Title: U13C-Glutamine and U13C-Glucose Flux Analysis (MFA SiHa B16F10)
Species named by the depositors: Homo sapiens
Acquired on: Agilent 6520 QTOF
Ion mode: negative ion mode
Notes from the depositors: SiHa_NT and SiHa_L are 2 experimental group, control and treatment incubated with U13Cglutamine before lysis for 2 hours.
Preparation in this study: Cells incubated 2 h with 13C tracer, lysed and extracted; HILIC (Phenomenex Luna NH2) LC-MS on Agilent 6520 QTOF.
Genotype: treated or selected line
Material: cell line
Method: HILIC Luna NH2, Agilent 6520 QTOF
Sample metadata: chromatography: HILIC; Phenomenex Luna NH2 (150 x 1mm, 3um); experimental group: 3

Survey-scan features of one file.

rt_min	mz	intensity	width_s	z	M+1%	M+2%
5.14	217.030	1.0e3	15	-	-	-
5.15	922.636	1.5e3	34	-	-	-
5.15	159.099	1.0e3	16	-	-	-
5.17	388.163	1.9e3	45	-	-	-
5.17	934.628	1.5e3	28	-	-	-
5.17	960.645	1.4e3	31	-	-	-
5.17	284.114	1.2e3	41	-	-	-
5.19	376.143	3.7e3	46	-	-	-
5.19	166.076	3.7e3	46	-	-	-
5.19	328.122	3.0e3	7	-	-	-
5.19	315.141	2.4e3	33	-	-	-
5.19	848.600	1.4e3	20	-	-	-
5.20	246.074	2.6e3	28	-	-	-
5.20	194.050	1.0e3	46	-	-	-
5.22	103.055	1.8e3	33	-	-	-
5.22	347.081	1.7e3	24	-	-	-
5.22	852.561	1.1e3	55	-	-	-
5.24	345.126	1.9e3	8	-	-	-
5.25	869.585	1.7e3	60	-	-	-
5.25	803.577	1.5e3	31	-	-	-
5.25	879.588	1.5e3	37	-	-	-
5.25	318.124	1.4e3	7	-	-	-
5.25	391.149	1.3e3	9	-	-	-
5.25	871.587	1.2e3	50	-	-	-
5.25	878.585	1.1e3	53	-	-	-
5.25	311.129	1.1e3	21	-	-	-
5.27	299.084	3.4e3	47	-	-	-
5.27	335.116	3.1e3	26	-	-	-
5.27	331.267	1.4e3	29	-	-	-
5.29	193.054	3.6e3	173	-	-	-
5.29	421.174	2.8e3	46	-	-	-
5.29	499.291	1.2e3	34	-	-	-
5.29	243.175	1.2e3	6	-	-	-
5.30	171.101	1.9e3	14	-	-	-
5.30	142.065	1.8e3	35	-	-	-
5.30	245.129	1.5e3	36	-	-	-
5.30	739.511	1.4e3	55	-	-	-
5.30	487.176	1.3e3	35	-	-	-
5.30	509.185	1.0e3	28	-	-	-
5.30	275.103	1.0e3	7	-	-	-
